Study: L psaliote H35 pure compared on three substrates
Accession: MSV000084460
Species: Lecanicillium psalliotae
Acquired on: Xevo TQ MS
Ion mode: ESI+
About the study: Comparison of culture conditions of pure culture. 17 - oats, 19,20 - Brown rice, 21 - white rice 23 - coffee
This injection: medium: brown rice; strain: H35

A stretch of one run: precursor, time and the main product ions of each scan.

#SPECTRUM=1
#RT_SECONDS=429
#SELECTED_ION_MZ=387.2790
mass               RelativeIntensity
=====================================
182.1088           364
193.1035           517
205.1098           737
223.1499           440
225.1207           652
237.1271           999
249.1701           322
265.1612           491
268.1815           517
279.1650           593
317.2277           305
347.2972           305
363.3029           542
373.2867           601
//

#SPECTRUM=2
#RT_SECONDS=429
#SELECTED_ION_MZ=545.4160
mass               RelativeIntensity
=====================================
107.0841           117
133.1099           131
194.1881           105
202.0880           93
262.2507           103
276.2666           999
302.1714           115
340.2952           158
368.3196           103
390.3005           203
405.1641           131
501.3029           105
527.4053           103
528.3230           323
//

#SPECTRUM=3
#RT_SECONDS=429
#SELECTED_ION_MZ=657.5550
mass               RelativeIntensity
=====================================
152.0542           340
181.0910           712
249.1703           403
254.2546           371
314.2715           345
319.2228           999
324.2541           413
325.2584           293
375.2536           727
546.3129           298
596.5115           456
610.5024           905
611.5135           377
639.4996           554
//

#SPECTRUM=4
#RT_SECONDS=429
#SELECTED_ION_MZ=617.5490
mass               RelativeIntensity
=====================================
81.0726            362
121.1050           227
147.1184           237
261.2256           635
289.2581           218
335.2563           368
337.2919           221
339.2895           284
525.4736           239
529.4199           275
545.4889           237
575.4543           247
599.5059           999
600.4955           430
//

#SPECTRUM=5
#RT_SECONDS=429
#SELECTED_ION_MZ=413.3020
mass               RelativeIntensity
=====================================
97.0973            91
131.0644           143
147.1200           74
149.0751           335
149.1372           105
203.1791           79
232.1822           109
249.1888           84
254.2042           105
294.2799           247
295.2719           74
301.2499           142
336.2862           999
395.3199           77
//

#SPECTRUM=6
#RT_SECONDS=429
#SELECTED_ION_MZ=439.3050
mass               RelativeIntensity
=====================================
161.0949           159
175.1142           288
185.1331           173
203.0685           163
203.1026           173
265.1530           237
283.1424           185
283.1601           165
285.1816           160
331.2584           683
379.3013           247
397.3077           262
407.2990           999
408.2966           381
//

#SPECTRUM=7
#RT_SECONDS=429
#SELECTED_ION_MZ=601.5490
mass               RelativeIntensity
=====================================
95.0902            373
145.1035           391
149.1347           999
153.0621           330
390.3080           564
395.2196           356
429.4110           339
476.2375           495
488.2993           660
511.3062           321
536.2611           313
561.3574           313
564.3000           321
575.4512           425
//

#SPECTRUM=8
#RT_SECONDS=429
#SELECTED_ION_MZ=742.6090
mass               RelativeIntensity
=====================================
179.1732           54
265.2449           36
523.4713           30
601.5201           999
601.5662           64
601.8564           38
602.5213           482
603.5318           304
604.5408           63
710.4623           31
//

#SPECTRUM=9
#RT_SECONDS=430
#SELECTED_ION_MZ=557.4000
mass               RelativeIntensity
=====================================
117.0704           359
208.1196           272
277.2680           410
310.2789           304
363.2867           235
394.3099           267
404.2137           267
430.3743           272
444.1580           322
492.3329           336
506.3607           284
517.3094           276
519.3094           999
538.3893           695
//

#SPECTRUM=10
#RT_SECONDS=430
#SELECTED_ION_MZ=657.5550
mass               RelativeIntensity
=====================================
301.2066           397
316.2644           666
319.2273           871
323.3122           283
339.2755           390
358.2358           305
375.2529           649
376.2505           999
519.2877           489
565.3032           616
596.4859           432
610.4988           520
627.3969           326
639.4861           354
//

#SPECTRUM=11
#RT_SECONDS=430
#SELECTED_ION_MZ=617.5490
mass               RelativeIntensity
=====================================
117.0710           256
135.1121           346
149.1299           323
261.2230           273
336.2618           866
339.2873           536
340.2934           401
379.3474           410
525.4615           623
526.4655           508
599.4936           479
599.5157           999
600.5054           586
601.5071           323
//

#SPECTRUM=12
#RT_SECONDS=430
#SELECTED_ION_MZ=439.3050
mass               RelativeIntensity
=====================================
159.1190           439
173.0947           523
211.1487           383
267.1737           420
283.1651           467
378.2193           513
379.2977           999
382.3170           401
406.2831           579
407.3027           656
423.2910           633
424.2975           467
425.3060           643
425.3292           759
//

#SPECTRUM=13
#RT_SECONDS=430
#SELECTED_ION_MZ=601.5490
mass               RelativeIntensity
=====================================
149.1299           281
173.1344           999
263.2495           281
295.2365           339
352.0935           289
364.1432           661
476.2523           745
477.2588           297
510.3162           636
525.4744           652
526.3314           347
527.3118           339
574.3463           363
585.3159           347
//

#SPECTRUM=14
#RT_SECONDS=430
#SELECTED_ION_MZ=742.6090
mass               RelativeIntensity
=====================================
303.2791           73
368.1895           47
601.5182           999
602.5245           451
603.5245           120
603.5541           30
604.5350           39
701.3876           57
710.6003           31
//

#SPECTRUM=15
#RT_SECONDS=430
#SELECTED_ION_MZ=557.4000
mass               RelativeIntensity
=====================================
84.0884            723
149.1055           568
158.0995           406
259.2466           333
279.2346           431
304.1495           504
387.2781           999
427.2845           699
437.2858           422
440.3178           349
480.4872           577
497.3483           455
518.3361           333
557.4077           778
//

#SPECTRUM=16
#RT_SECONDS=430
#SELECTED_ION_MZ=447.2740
mass               RelativeIntensity
=====================================
67.0554            202
170.1155           181
210.1422           162
265.1149           181
288.2348           176
327.2696           219
373.1340           376
389.2833           375
390.2955           186
409.2850           740
409.3119           999
417.3073           466
418.1775           181
428.3388           157
//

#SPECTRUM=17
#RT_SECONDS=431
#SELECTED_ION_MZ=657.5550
mass               RelativeIntensity
=====================================
264.0929           257
293.1585           362
301.2088           351
310.2076           265
319.2284           643
320.2217           491
329.1778           636
375.2563           999
376.2498           611
524.3472           435
531.3805           293
597.4750           330
620.5650           282
641.4404           314
//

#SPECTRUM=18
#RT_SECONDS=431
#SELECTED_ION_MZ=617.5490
mass               RelativeIntensity
=====================================
131.0845           283
163.1403           202
243.2121           216
246.2220           269
261.2173           188
269.2036           182
279.2289           233
325.2220           295
335.2559           449
339.2900           766
525.4641           448
526.4722           231
527.4807           181
599.4957           999
//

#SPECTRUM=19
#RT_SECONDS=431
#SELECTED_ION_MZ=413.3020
mass               RelativeIntensity
=====================================
72.0420            129
150.0799           244
222.1066           214
256.1758           131
269.1610           172
269.1861           190
308.2977           127
319.2589           262
336.2851           999
369.1790           131
381.2828           125
394.2682           143
396.3442           321
400.3200           125
//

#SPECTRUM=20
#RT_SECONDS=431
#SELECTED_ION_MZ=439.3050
mass               RelativeIntensity
=====================================
147.1064           669
187.0735           393
195.1050           843
221.1122           449
255.1797           540
283.1717           806
315.1422           999
315.1650           422
351.2764           769
389.2760           422
407.3029           843
421.3317           458
423.3175           577
424.3233           383
//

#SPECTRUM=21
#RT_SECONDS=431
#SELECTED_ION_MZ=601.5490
mass               RelativeIntensity
=====================================
208.1532           291
375.2997           676
385.9427           422
457.1857           364
458.3137           560
462.2353           378
470.3468           276
471.3248           320
498.3455           291
552.3102           662
561.2833           327
566.3120           999
567.3279           269
572.3428           327
//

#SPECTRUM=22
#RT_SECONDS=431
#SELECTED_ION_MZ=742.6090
mass               RelativeIntensity
=====================================
95.0872            51
263.2372           45
265.2671           32
337.2838           68
601.5206           999
602.4990           100
602.5226           323
602.5576           85
603.5235           231
633.5103           79
//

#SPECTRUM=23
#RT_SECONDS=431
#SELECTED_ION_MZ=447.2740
mass               RelativeIntensity
=====================================
107.0782           207
109.0999           152
121.1032           235
152.0996           152
170.1175           999
188.1259           316
226.1294           129
393.2567           316
405.2827           145
409.3086           264
414.3417           155
417.3183           357
428.3217           145
432.3789           180
//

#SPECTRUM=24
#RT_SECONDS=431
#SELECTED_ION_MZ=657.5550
mass               RelativeIntensity
=====================================
121.1089           540
266.0579           448
299.1911           379
301.0262           677
319.2220           735
376.2554           505
460.2920           999
524.2993           402
526.3677           517
528.2303           701
557.4187           436
595.3236           471
637.4646           402
650.6607           413
//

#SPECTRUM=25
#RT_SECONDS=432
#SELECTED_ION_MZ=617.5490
mass               RelativeIntensity
=====================================
109.1000           168
121.1015           218
135.1181           168
173.2175           176
257.1930           181
261.2185           236
316.2800           188
331.2929           163
335.2473           201
343.2673           173
519.4211           306
525.4727           485
599.5059           999
600.5114           251
//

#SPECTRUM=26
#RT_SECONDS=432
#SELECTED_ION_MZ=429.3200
mass               RelativeIntensity
=====================================
83.0866            332
147.1163           409
152.1088           323
170.1161           359
175.1098           559
175.1191           296
236.1333           484
285.2604           370
287.1939           427
316.2311           350
410.3239           314
411.3320           361
411.3680           551
429.3215           999
//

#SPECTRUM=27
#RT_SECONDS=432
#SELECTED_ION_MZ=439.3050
mass               RelativeIntensity
=====================================
95.0865            470
201.0919           350
203.1025           324
207.1069           656
277.1989           484
281.1522           384
307.2039           338
331.2508           669
348.2784           556
371.2814           397
392.2888           736
407.2943           999
409.2994           564
425.3043           437
//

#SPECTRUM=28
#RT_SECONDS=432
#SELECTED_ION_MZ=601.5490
mass               RelativeIntensity
=====================================
79.0565            818
83.0847            532
105.0705           545
135.1109           921
149.1315           519
150.1330           545
263.2350           688
325.2336           999
463.2599           727
468.2768           636
501.3528           766
545.4823           686
563.2950           646
587.3356           571
//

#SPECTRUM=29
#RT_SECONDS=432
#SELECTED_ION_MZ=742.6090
mass               RelativeIntensity
=====================================
67.0520            53
261.2592           59
601.5146           999
602.5065           87
602.5280           284
603.5131           105
603.5415           104
603.5676           33
604.5306           53
702.3807           32
//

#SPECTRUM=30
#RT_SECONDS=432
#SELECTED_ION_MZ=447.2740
mass               RelativeIntensity
=====================================
114.0581           218
170.1144           444
188.1323           999
241.1352           394
293.1420           245
303.1655           160
347.1808           750
364.3151           223
405.2867           219
406.3273           175
409.2932           352
409.3165           989
417.3132           356
433.3211           245
//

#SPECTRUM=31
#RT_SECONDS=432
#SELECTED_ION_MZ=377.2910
mass               RelativeIntensity
=====================================
109.1049           224
157.1007           281
171.1152           230
173.1310           220
183.1140           432
199.1469           249
209.1336           232
213.1662           208
251.1768           936
252.1808           624
253.1934           637
293.2303           999
297.2595           238
307.2404           319
//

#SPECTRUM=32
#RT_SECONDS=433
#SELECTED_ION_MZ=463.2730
mass               RelativeIntensity
=====================================
261.1328           66
266.1405           66
274.1658           70
324.2480           70
333.2507           58
335.1843           58
339.2050           54
355.2234           999
356.2225           159
407.2255           76
417.1786           60
421.3151           56
423.2908           268
425.3126           58
//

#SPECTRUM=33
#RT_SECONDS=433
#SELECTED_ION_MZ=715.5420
mass               RelativeIntensity
=====================================
283.0211           51
352.2439           67
361.2269           153
379.1049           49
471.2243           61
477.3319           47
514.3364           49
575.5010           999
575.7822           64
576.5052           509
577.5134           178
614.4584           49
673.4014           47
696.5097           60
//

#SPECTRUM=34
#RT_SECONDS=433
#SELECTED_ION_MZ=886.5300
mass               RelativeIntensity
=====================================
293.2164           43
337.2672           37
391.0791           41
411.3503           63
432.3785           38
492.0691           227
492.0893           999
493.0722           132
493.0993           244
494.0865           52
495.0854           37
509.1639           37
510.1570           55
853.5599           56
//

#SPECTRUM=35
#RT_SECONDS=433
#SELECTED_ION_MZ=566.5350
mass               RelativeIntensity
=====================================
51.9837            150
91.0517            151
215.1416           174
245.0929           145
276.2563           228
276.2679           999
277.2689           156
448.3457           240
453.3230           205
487.3325           282
525.3187           189
548.4837           449
548.5090           402
549.5081           267
//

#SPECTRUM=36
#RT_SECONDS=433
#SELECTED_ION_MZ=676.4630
mass               RelativeIntensity
=====================================
331.1160           188
492.3397           160
498.3636           350
500.3710           154
526.3623           697
527.3787           154
544.3637           999
545.3674           246
546.3632           144
601.5209           157
634.4143           181
636.3553           172
639.2916           154
674.5789           461
//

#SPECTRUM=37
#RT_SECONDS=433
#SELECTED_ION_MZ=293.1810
mass               RelativeIntensity
=====================================
69.0362            529
105.0673           264
109.0995           533
157.0992           360
164.0755           485
169.1002           272
196.1313           301
224.1567           287
251.1739           523
261.2620           846
276.2725           999
279.2459           923
279.2687           628
293.1830           668
//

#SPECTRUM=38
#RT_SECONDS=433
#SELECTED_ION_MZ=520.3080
mass               RelativeIntensity
=====================================
185.1861           35
479.3142           163
480.3095           39
481.2899           39
481.3300           999
482.3358           241
520.3138           173
//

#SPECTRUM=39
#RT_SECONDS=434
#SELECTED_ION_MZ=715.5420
mass               RelativeIntensity
=====================================
81.0761            60
208.0864           70
294.0783           69
361.2368           58
381.2598           42
430.2852           47
530.4008           57
575.5061           999
576.5002           418
576.8698           54
577.5169           158
664.4656           45
696.4414           57
697.5284           44
//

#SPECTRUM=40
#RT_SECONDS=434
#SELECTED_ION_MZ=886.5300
mass               RelativeIntensity
=====================================
150.0537           155
231.1019           96
463.2856           452
464.2730           116
464.2912           295
492.0858           999
492.1088           360
493.1014           210
493.3385           114
575.5739           120
612.4688           100
807.3992           89
868.1763           158
868.6061           131
//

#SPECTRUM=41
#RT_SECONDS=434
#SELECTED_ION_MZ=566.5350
mass               RelativeIntensity
=====================================
81.0625            102
108.0830           129
121.0801           131
174.0570           164
194.1939           169
249.2559           134
276.2672           999
277.2667           181
340.2819           99
408.4231           99
446.3034           276
548.4951           276
549.5222           131
552.3141           300
//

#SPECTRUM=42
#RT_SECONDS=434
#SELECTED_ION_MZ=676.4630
mass               RelativeIntensity
=====================================
162.1371           999
313.0900           360
342.2510           346
377.3095           226
405.3179           233
407.2403           213
472.3270           246
514.2787           333
526.3496           293
544.3667           352
636.3586           320
674.5798           452
674.6122           300
676.4679           330
//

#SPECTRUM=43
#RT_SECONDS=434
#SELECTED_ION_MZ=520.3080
mass               RelativeIntensity
=====================================
104.1073           87
416.2666           99
419.2111           90
423.0955           87
463.3412           87
477.2624           90
479.3110           999
480.3173           87
481.3236           480
482.3341           172
483.2926           111
483.3366           96
494.4224           93
520.3054           535
//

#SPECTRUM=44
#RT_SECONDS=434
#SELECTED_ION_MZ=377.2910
mass               RelativeIntensity
=====================================
97.0979            197
171.1151           183
183.1150           359
195.1133           168
211.1490           153
213.1648           281
250.1672           288
251.1767           999
252.1836           570
253.1950           753
283.2396           246
293.2288           887
294.2343           236
307.2390           292
//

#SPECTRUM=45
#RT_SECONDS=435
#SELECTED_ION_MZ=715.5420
mass               RelativeIntensity
=====================================
210.1021           169
310.1281           83
340.0857           78
398.2576           108
461.2923           78
544.3937           201
575.4889           584
575.5156           999
576.5067           374
577.5154           275
655.4797           111
663.4790           90
686.1362           81
700.3881           99
//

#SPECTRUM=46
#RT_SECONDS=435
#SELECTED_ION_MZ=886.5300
mass               RelativeIntensity
=====================================
250.1769           70
448.2781           238
463.2796           999
463.3183           63
464.2671           147
464.2832           501
492.0717           112
492.0847           238
495.1088           64
510.1909           57
518.2509           63
779.5200           105
786.3654           60
843.4476           65
//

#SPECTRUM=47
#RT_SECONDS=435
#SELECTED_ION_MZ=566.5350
mass               RelativeIntensity
=====================================
147.1138           120
276.2480           171
276.2713           999
277.2734           113
372.3125           113
525.3138           210
525.3428           126
525.3663           111
527.3348           475
533.3282           219
535.3469           108
548.5030           491
549.5109           245
552.3035           444
//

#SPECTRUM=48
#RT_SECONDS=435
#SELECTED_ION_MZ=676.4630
mass               RelativeIntensity
=====================================
285.1255           480
296.2418           500
331.0825           480
337.2231           999
413.3003           580
453.2302           500
492.3925           560
526.3395           780
544.3589           671
616.4233           500
623.4261           480
639.3641           980
643.4696           500
650.3686           959
//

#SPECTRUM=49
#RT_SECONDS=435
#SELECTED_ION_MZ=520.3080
mass               RelativeIntensity
=====================================
187.1095           334
200.1567           191
331.1593           339
462.4893           182
478.2865           296
479.2895           214
479.3210           999
480.3171           275
481.2522           362
481.2836           229
481.3118           204
482.3013           246
491.3577           191
504.3551           250
//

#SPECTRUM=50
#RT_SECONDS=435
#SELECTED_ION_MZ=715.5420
mass               RelativeIntensity
=====================================
263.2386           63
295.2319           99
306.2827           69
323.1149           85
513.3155           63
543.3554           88
575.4789           183
575.5059           999
576.4947           182
576.5130           185
576.5414           106
577.4963           113
644.3748           156
670.3994           80
//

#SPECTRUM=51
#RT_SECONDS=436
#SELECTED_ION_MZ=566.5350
mass               RelativeIntensity
=====================================
170.1213           139
259.2363           141
276.2685           999
277.2708           165
318.1367           144
395.0732           116
406.3191           109
520.2891           224
525.3510           214
527.3602           144
530.1516           132
548.3572           142
550.5113           132
552.3124           889
//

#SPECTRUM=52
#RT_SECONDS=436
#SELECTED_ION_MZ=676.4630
mass               RelativeIntensity
=====================================
186.0952           243
250.0701           999
328.2673           253
336.2323           357
339.2867           582
340.2973           253
604.4055           272
615.4000           319
634.3392           610
637.4242           338
646.4760           357
659.3545           347
662.4814           338
674.5753           422
//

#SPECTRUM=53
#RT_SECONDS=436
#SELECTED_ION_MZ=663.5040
mass               RelativeIntensity
=====================================
246.2852           76
388.2181           59
439.1972           90
495.2648           999
496.2598           106
496.2767           227
551.3130           184
551.3333           488
552.3113           77
552.3350           285
553.3445           65
607.3888           348
608.3994           220
663.5109           62
//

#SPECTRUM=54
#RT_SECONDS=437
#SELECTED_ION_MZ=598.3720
mass               RelativeIntensity
=====================================
69.0641            65
175.1451           81
215.0655           73
263.2390           110
413.2896           92
494.1494           166
543.4843           83
550.3181           174
562.3244           83
566.3087           60
580.3279           999
581.3214           181
581.3450           165
582.3359           71
//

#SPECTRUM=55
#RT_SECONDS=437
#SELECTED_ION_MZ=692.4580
mass               RelativeIntensity
=====================================
265.2579           356
318.1345           298
416.2431           227
438.2014           207
466.1824           278
509.3560           337
528.3671           999
633.4896           207
634.5234           207
647.4781           473
660.4341           434
661.2650           233
661.4053           518
690.5560           278
//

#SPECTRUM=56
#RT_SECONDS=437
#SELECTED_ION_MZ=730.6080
mass               RelativeIntensity
=====================================
136.0621           71
184.0725           999
185.0764           46
310.1166           77
318.0466           147
336.1748           134
356.0992           55
394.1343           77
399.2307           54
679.4070           53
683.4532           139
692.3854           321
692.4122           211
713.2748           65
//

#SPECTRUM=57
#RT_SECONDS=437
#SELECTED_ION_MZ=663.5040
mass               RelativeIntensity
=====================================
439.1974           267
473.2263           190
495.2682           849
496.2594           193
496.2825           142
497.2708           89
551.3242           999
552.3081           311
553.3259           122
607.3663           120
607.3973           471
608.3841           118
608.4068           137
609.3926           120
//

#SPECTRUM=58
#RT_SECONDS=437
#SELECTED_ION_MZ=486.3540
mass               RelativeIntensity
=====================================
117.0781           844
193.0462           367
218.1969           333
281.1440           367
315.2421           364
318.2463           456
347.2560           500
373.2440           344
444.2876           634
445.2624           999
445.2904           360
446.2690           667
447.2856           938
449.2997           722
//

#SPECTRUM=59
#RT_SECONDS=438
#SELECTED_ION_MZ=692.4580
mass               RelativeIntensity
=====================================
93.0716            207
137.0604           328
358.1794           534
381.2723           250
395.3188           207
424.2555           301
491.1971           379
511.1522           284
518.3915           482
528.3713           448
543.3278           405
557.2948           233
607.3794           258
633.5075           999
//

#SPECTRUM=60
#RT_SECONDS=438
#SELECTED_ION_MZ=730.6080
mass               RelativeIntensity
=====================================
107.0841           83
158.0735           74
184.0500           58
184.0732           999
184.1450           98
184.1903           58
310.1174           120
354.2133           93
368.0722           58
429.2906           56
431.3067           94
471.3465           60
692.3893           306
716.3899           91
//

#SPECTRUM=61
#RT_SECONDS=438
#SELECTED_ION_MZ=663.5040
mass               RelativeIntensity
=====================================
270.0698           174
271.0732           75
340.2867           84
383.1402           95
439.2018           91
495.2645           999
496.2673           143
551.3240           625
552.3022           131
552.3377           335
607.3885           341
608.3995           103
609.3436           96
647.3887           81
//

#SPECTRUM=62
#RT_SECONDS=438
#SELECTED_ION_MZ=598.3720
mass               RelativeIntensity
=====================================
107.0845           532
121.0961           619
226.0734           467
371.2338           956
393.3073           435
409.3802           608
487.4144           500
496.3018           999
543.4832           445
554.2826           521
556.3036           456
557.3764           422
565.3444           967
582.4749           630
//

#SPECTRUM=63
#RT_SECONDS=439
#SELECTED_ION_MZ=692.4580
mass               RelativeIntensity
=====================================
285.2124           255
343.1245           313
394.1515           278
474.2519           360
548.3498           255
553.3059           255
567.2863           278
608.3245           325
633.5107           302
636.3642           255
660.3343           267
666.4597           325
690.2374           406
692.4565           999
//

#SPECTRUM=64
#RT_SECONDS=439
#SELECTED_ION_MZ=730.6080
mass               RelativeIntensity
=====================================
86.0966            141
124.9985           41
184.0724           999
211.2032           36
327.6741           49
340.1336           54
394.1738           52
403.2907           86
454.4342           36
470.3514           95
531.5095           94
692.3807           105
700.4910           38
702.2482           38
//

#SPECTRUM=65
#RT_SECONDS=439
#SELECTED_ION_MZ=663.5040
mass               RelativeIntensity
=====================================
270.0747           72
337.1985           106
439.2173           132
446.2097           113
495.2610           999
496.2744           217
506.3975           125
521.0696           92
551.3255           742
552.3259           421
553.3369           70
607.3885           347
608.3957           210
634.1640           96
//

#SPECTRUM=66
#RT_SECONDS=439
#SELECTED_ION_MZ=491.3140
mass               RelativeIntensity
=====================================
145.1000           273
219.2090           526
324.1873           336
359.2746           347
391.2225           999
431.2929           820
439.1946           273
445.2855           800
449.3196           568
451.2797           579
451.3044           360
453.3000           242
477.3405           389
489.3729           431
//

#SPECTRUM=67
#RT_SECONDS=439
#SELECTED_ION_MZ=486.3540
mass               RelativeIntensity
=====================================
143.0836           255
225.1643           255
321.2192           268
363.2870           630
411.3207           235
414.1197           235
445.2834           371
447.2760           442
458.2462           288
458.3837           329
468.3382           298
469.2638           268
472.3427           999
486.3587           835
//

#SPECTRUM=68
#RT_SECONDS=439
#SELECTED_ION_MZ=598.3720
mass               RelativeIntensity
=====================================
151.0979           563
176.1140           472
179.0775           999
230.1968           654
263.2314           472
319.2607           491
387.3720           454
434.2982           472
441.2828           508
487.4183           508
495.3157           436
507.2995           618
519.3448           709
557.3082           563
//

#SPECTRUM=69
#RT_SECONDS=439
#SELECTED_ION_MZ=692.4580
mass               RelativeIntensity
=====================================
283.1006           354
294.1122           300
383.2201           418
494.2574           327
527.3127           318
551.5236           572
608.3531           363
611.3726           327
633.5123           463
634.5063           527
653.1799           708
654.1792           999
663.3906           272
676.4644           263
//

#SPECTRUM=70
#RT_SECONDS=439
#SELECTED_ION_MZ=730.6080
mass               RelativeIntensity
=====================================
86.0980            136
125.0014           43
184.0710           999
185.0771           75
188.0690           45
233.2313           42
276.2739           40
277.2649           57
298.1462           111
544.2545           59
554.4037           71
620.3669           45
688.4494           106
692.3934           79
//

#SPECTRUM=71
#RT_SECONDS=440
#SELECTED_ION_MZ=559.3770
mass               RelativeIntensity
=====================================
215.0739           490
262.1838           186
321.1478           254
334.2290           182
335.2692           286
354.1678           200
486.3829           390
498.3439           227
499.3442           251
519.3258           225
520.3194           290
521.3115           465
521.3423           240
559.3783           999
//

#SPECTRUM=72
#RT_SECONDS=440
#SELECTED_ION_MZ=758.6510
mass               RelativeIntensity
=====================================
86.0969            65
125.0000           36
184.0737           999
185.0777           40
//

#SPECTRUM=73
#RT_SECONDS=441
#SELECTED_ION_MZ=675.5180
mass               RelativeIntensity
=====================================
175.0789           182
281.1995           162
318.2304           150
339.2922           202
409.3051           174
500.3499           170
533.2773           174
558.4572           510
619.4603           138
637.3708           146
647.5181           146
656.4417           150
673.5753           327
675.5197           999
//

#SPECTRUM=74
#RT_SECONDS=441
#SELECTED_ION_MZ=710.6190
mass               RelativeIntensity
=====================================
149.1295           68
165.1270           109
259.2457           207
272.2589           233
276.2697           999
277.2698           255
294.2773           149
350.3046           96
368.3157           57
530.4908           479
531.5000           179
532.5020           178
548.5023           170
552.3331           73
//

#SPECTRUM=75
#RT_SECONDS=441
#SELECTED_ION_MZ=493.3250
mass               RelativeIntensity
=====================================
167.0296           63
283.2673           436
284.2610           100
352.2271           43
355.2211           62
392.2155           40
439.1972           67
446.2983           36
451.3091           65
451.3304           42
453.2863           67
453.3060           65
477.2517           49
493.3285           999
//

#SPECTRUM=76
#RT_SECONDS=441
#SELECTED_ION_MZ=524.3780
mass               RelativeIntensity
=====================================
171.1237           120
375.3055           160
401.2644           380
402.9557           147
408.1250           156
419.2849           123
445.2097           129
447.3199           132
463.2854           267
465.3116           297
466.3088           120
483.3118           999
484.3043           326
487.3159           248
//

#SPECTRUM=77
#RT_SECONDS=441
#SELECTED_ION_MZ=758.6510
mass               RelativeIntensity
=====================================
86.0958            65
125.0011           53
184.0739           999
185.0757           60
//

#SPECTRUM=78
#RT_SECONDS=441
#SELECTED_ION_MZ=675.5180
mass               RelativeIntensity
=====================================
175.1455           198
257.0395           262
338.2464           315
339.2672           386
339.2904           403
344.1480           187
393.2596           390
431.8157           225
477.3407           267
539.3161           550
579.3671           305
637.3771           241
651.1700           182
673.5809           999
//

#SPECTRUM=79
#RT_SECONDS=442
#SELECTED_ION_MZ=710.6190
mass               RelativeIntensity
=====================================
259.2440           70
260.2421           87
276.2683           999
277.2738           148
294.2791           138
361.0523           53
519.4931           48
530.4943           312
531.4892           50
532.2966           84
532.5062           226
548.5092           136
552.3309           80
668.3874           54
//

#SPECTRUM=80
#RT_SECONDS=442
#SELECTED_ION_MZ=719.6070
mass               RelativeIntensity
=====================================
306.1469           383
321.2326           343
381.2597           999
382.2630           564
526.1378           574
576.5007           504
577.5151           826
578.5125           463
656.3965           312
659.5046           423
659.5405           554
660.5197           625
679.3712           343
692.5228           716
//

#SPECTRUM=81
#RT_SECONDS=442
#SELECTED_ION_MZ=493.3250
mass               RelativeIntensity
=====================================
283.2634           999
284.2662           266
284.2867           57
285.2704           65
325.1650           54
369.2022           58
383.1430           94
393.2856           55
437.2938           46
451.3082           38
452.3086           33
453.3070           76
454.2795           35
493.3297           305
//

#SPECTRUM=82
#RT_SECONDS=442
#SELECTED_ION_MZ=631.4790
mass               RelativeIntensity
=====================================
165.1284           355
221.0458           280
350.2308           317
377.3199           289
427.2601           261
468.1509           392
476.3236           644
490.1313           392
492.2812           542
503.3394           317
528.3121           336
588.4250           999
598.4874           504
615.5110           448
//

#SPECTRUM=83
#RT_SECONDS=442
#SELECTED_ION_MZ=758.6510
mass               RelativeIntensity
=====================================
86.0951            61
125.0011           46
184.0731           999
185.0769           71
//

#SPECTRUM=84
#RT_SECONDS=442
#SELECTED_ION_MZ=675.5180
mass               RelativeIntensity
=====================================
107.0834           345
133.1018           190
158.0806           280
337.2354           999
340.3265           357
408.3315           214
414.3499           410
452.2905           256
527.3600           273
544.3591           250
565.3326           280
656.4653           213
660.3721           238
673.5897           767
//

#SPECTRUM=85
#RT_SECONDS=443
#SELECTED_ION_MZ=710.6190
mass               RelativeIntensity
=====================================
250.0354           133
276.2478           389
276.2683           999
277.2635           133
292.0454           207
294.2813           230
362.3044           144
530.4802           435
530.5013           497
531.4836           150
531.5085           139
532.5020           118
608.3859           259
665.4504           183
//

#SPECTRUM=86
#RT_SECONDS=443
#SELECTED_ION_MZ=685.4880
mass               RelativeIntensity
=====================================
249.1628           137
256.1130           131
266.0873           222
276.2767           209
290.1636           131
294.0747           999
294.1267           121
309.0855           238
418.2913           144
475.3118           245
475.3492           128
668.4477           121
669.5131           207
670.5300           268
//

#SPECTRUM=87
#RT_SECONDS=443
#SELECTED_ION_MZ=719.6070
mass               RelativeIntensity
=====================================
223.1454           132
265.2533           139
381.2578           404
443.1978           267
574.2727           170
576.5148           159
577.5142           743
578.5251           310
578.6509           139
659.5193           999
660.5258           530
661.4420           174
677.3867           163
701.4917           139
//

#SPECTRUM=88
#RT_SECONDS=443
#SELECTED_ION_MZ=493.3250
mass               RelativeIntensity
=====================================
137.0271           126
281.1329           240
283.2624           999
284.2643           376
289.1223           146
309.1955           110
330.2527           136
355.2228           117
356.2243           143
383.1420           201
451.3002           536
451.3183           500
452.2998           139
453.3089           415
//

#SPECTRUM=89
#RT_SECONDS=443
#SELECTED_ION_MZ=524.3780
mass               RelativeIntensity
=====================================
146.0532           127
245.0982           189
258.0747           300
266.0979           115
293.2264           127
401.2634           999
467.2445           206
482.2900           264
484.2996           119
485.2646           173
486.2915           189
492.3358           136
495.2440           148
518.8386           164
//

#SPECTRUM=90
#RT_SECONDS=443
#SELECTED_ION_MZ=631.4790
mass               RelativeIntensity
=====================================
277.2204           284
300.2619           307
349.2417           653
354.2384           999
363.2613           246
372.3229           922
372.4175           330
373.3365           323
377.3179           292
458.1812           315
471.4008           411
499.3990           500
545.2234           269
592.1503           277
//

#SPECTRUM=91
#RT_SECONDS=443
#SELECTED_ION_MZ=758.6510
mass               RelativeIntensity
=====================================
86.0965            90
125.0011           52
184.0734           999
185.0755           46
496.3590           37
//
